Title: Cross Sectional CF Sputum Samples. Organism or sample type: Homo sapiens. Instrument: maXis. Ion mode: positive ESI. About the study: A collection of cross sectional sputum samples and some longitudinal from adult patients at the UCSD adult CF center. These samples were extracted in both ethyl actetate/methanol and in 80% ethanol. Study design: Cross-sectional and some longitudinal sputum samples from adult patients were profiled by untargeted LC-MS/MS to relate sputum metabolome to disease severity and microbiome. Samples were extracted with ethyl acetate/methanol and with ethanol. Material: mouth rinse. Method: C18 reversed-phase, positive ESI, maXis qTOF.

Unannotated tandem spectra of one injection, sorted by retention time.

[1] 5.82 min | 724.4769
107.051 5
177.014 5
184.071 10
215.141 5
310.274 6
437.195 100
437.252 5
438.196 28
438.281 4
525.122 5

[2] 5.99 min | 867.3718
100.950 4
157.120 5
367.180 5
373.873 4
400.376 3
437.192 5
453.168 100
454.170 24
455.168 14
603.051 4

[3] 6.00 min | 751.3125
184.070 9
297.231 9
337.094 16
338.153 8
437.196 100
438.197 32
438.244 8
462.094 7
505.923 7
732.124 7

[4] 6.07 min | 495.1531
145.065 16
229.106 12
289.126 12
294.922 12
308.010 16
326.031 12
437.196 100
437.282 18
438.196 47
453.159 13

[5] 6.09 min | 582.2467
166.092 8
170.993 10
176.066 8
214.191 9
253.126 11
317.937 11
422.940 8
437.191 100
438.198 18
438.256 9

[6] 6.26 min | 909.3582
313.051 13
325.884 10
367.660 10
437.194 100
438.198 13
492.135 16
495.154 31
517.123 12
781.051 10
790.871 13

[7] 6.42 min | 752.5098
146.982 9
260.049 10
337.108 33
338.112 18
338.304 42
339.308 12
437.194 100
438.201 33
439.207 11
589.570 9

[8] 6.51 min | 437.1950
130.058 9
173.150 9
233.028 9
240.085 12
271.053 12
294.881 9
303.122 44
304.116 10
320.872 10
437.196 100

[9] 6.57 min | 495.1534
124.995 12
147.115 12
184.073 100
212.047 12
313.269 11
395.008 11
437.200 46
437.263 15
438.202 13
461.940 11

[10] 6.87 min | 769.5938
46.958 9
86.096 9
125.003 9
132.990 8
184.073 100
184.103 11
187.153 10
244.867 9
360.808 10
769.592 8

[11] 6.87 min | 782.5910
60.085 10
146.985 9
184.072 100
186.077 10
282.994 11
337.109 11
429.132 10
512.976 10
642.590 10
723.508 10

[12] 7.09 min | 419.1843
120.088 13
165.028 13
214.949 13
266.818 14
285.102 13
296.159 13
315.924 13
316.253 16
339.239 14
419.182 100

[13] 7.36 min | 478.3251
135.006 13
140.065 11
158.018 20
180.897 16
195.042 12
314.971 13
434.268 13
450.287 11
466.949 13
478.320 100

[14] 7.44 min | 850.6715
111.125 18
135.843 12
184.073 100
305.197 14
345.973 13
367.233 13
411.059 13
577.514 16
603.534 13
776.568 13

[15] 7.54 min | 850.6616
184.072 100
239.251 15
295.188 15
577.517 29
577.575 15
578.519 18
782.571 16
794.514 19
808.000 26
850.674 16

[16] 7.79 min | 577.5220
132.988 5
156.152 8
191.183 5
337.360 6
339.228 6
443.939 6
572.859 5
575.279 6
575.415 100
577.521 10

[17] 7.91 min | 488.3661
124.084 37
159.072 41
192.019 34
201.124 49
219.064 54
225.092 41
285.904 34
366.232 37
419.228 41
488.367 100

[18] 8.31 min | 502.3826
198.864 32
300.992 18
305.156 23
354.268 25
390.289 17
466.451 9
468.763 16
491.055 18
500.420 13
502.380 100

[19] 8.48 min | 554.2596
119.087 13
120.088 6
135.011 6
140.152 6
299.208 6
419.184 24
419.240 5
545.576 6
549.553 5
554.258 100

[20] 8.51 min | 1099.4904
119.087 5
364.385 4
553.250 5
569.233 100
570.234 49
571.236 25
572.228 8
780.711 4
840.521 4
1018.431 6

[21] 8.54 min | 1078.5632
119.084 34
133.064 12
263.127 13
307.116 18
397.201 30
531.277 100
532.279 44
533.286 16
553.258 34
554.261 13

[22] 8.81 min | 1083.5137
86.097 15
531.271 15
553.257 100
554.258 38
557.499 15
740.553 15
752.580 15
768.610 19
790.560 18
794.609 19

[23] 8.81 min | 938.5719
221.169 20
250.176 53
266.173 22
337.282 18
408.307 31
553.258 100
554.262 67
555.268 25
794.607 30
795.596 18

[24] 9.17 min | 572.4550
102.100 10
183.018 10
212.212 12
251.107 10
270.280 100
271.278 17
285.276 10
315.260 12
475.394 10
572.454 60

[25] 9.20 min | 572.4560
118.083 10
155.175 10
209.099 9
210.074 9
223.844 10
252.270 10
270.280 100
271.275 9
311.302 19
572.463 30

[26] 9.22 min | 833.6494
146.978 50
184.073 100
577.528 29
650.589 20
693.631 18
774.540 40
774.572 29
775.535 36
775.579 34
833.652 50

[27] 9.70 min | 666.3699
193.048 17
223.055 14
271.201 13
279.116 21
509.186 33
565.246 34
566.266 12
621.313 100
622.311 31
623.329 12

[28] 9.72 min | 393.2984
89.046 11
97.061 12
117.893 11
121.027 10
149.023 100
150.027 13
151.023 10
184.073 10
185.086 10
224.088 10

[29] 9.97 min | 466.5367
89.061 11
97.065 16
147.007 11
152.006 12
180.985 11
184.890 15
220.068 11
411.874 11
449.157 11
466.534 100

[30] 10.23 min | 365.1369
95.083 79
158.053 74
160.084 83
223.080 83
255.114 100
265.211 86
268.139 70
282.102 92
291.148 77
305.128 73

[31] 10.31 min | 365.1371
90.977 100
138.905 83
140.062 68
156.067 81
161.018 88
162.062 76
259.153 69
339.045 76
363.191 72
363.239 68

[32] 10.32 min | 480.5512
153.111 7
184.888 11
226.250 8
226.951 7
242.848 8
284.112 7
290.186 8
331.022 7
364.401 10
480.551 100

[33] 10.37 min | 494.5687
106.955 10
165.014 8
172.113 9
184.805 8
217.947 12
242.284 14
276.114 9
305.173 9
381.779 9
494.569 100

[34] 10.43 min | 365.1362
79.091 70
146.094 79
184.886 96
193.991 100
196.873 63
218.067 63
258.152 100
264.120 67
294.212 73
324.185 74

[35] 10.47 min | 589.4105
82.947 14
90.981 16
104.010 15
140.069 17
162.984 15
302.919 15
307.071 15
527.361 16
587.414 25
587.548 100

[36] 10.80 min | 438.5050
105.009 13
167.004 13
202.967 16
210.092 14
211.044 13
242.281 15
267.141 13
313.182 16
417.948 18
438.507 100

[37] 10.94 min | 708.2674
198.865 8
433.120 11
667.240 100
668.241 37
668.319 8
669.238 33
670.236 26
671.226 11
685.248 10
687.242 7

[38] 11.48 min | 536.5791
90.976 13
100.077 15
216.926 16
226.950 19
281.064 16
282.283 63
283.285 18
284.293 42
299.303 15
536.576 100

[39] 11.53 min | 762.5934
99.045 8
184.072 100
330.205 8
383.010 7
420.888 9
550.962 9
619.609 10
707.513 8
760.588 22
762.600 27

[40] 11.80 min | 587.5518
123.075 8
135.001 13
147.035 8
163.983 8
281.287 8
296.166 9
316.175 8
368.946 8
480.282 8
587.550 100

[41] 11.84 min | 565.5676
176.064 15
177.109 14
226.949 24
281.298 20
282.277 33
299.305 19
309.333 25
310.308 100
311.316 42
370.202 15

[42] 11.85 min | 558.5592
87.042 34
158.956 31
176.057 36
177.072 32
216.919 87
226.950 82
315.973 33
371.232 33
389.911 32
558.561 100

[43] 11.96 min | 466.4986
80.951 12
162.051 11
162.996 14
168.034 10
225.147 13
233.021 11
256.254 10
351.208 10
464.184 10
466.497 100

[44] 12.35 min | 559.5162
162.993 18
216.922 35
218.916 19
226.948 23
366.006 15
423.155 14
427.012 14
441.035 14
489.173 15
559.514 100

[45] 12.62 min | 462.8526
87.978 97
90.977 97
99.115 88
180.103 86
184.891 80
188.002 86
190.019 84
249.185 92
303.061 78
362.070 100

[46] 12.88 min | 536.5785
147.016 13
216.922 17
228.237 14
282.274 50
282.318 18
283.285 27
284.294 13
299.300 18
534.559 21
536.577 100

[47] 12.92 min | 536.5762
80.952 9
95.085 8
210.057 11
226.952 8
262.923 7
282.276 25
285.302 8
311.316 7
533.395 7
536.574 100

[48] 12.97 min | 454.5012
80.950 30
90.977 21
134.005 14
135.000 16
184.886 14
205.262 14
217.155 14
226.251 14
315.176 15
454.499 100

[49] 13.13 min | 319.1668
107.059 11
146.094 11
152.058 12
213.111 11
235.090 13
237.111 13
239.091 11
278.145 25
279.147 12
319.166 100

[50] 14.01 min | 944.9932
158.999 86
181.081 81
265.090 86
393.256 61
576.676 79
769.504 65
779.928 61
783.790 69
829.537 58
944.983 100
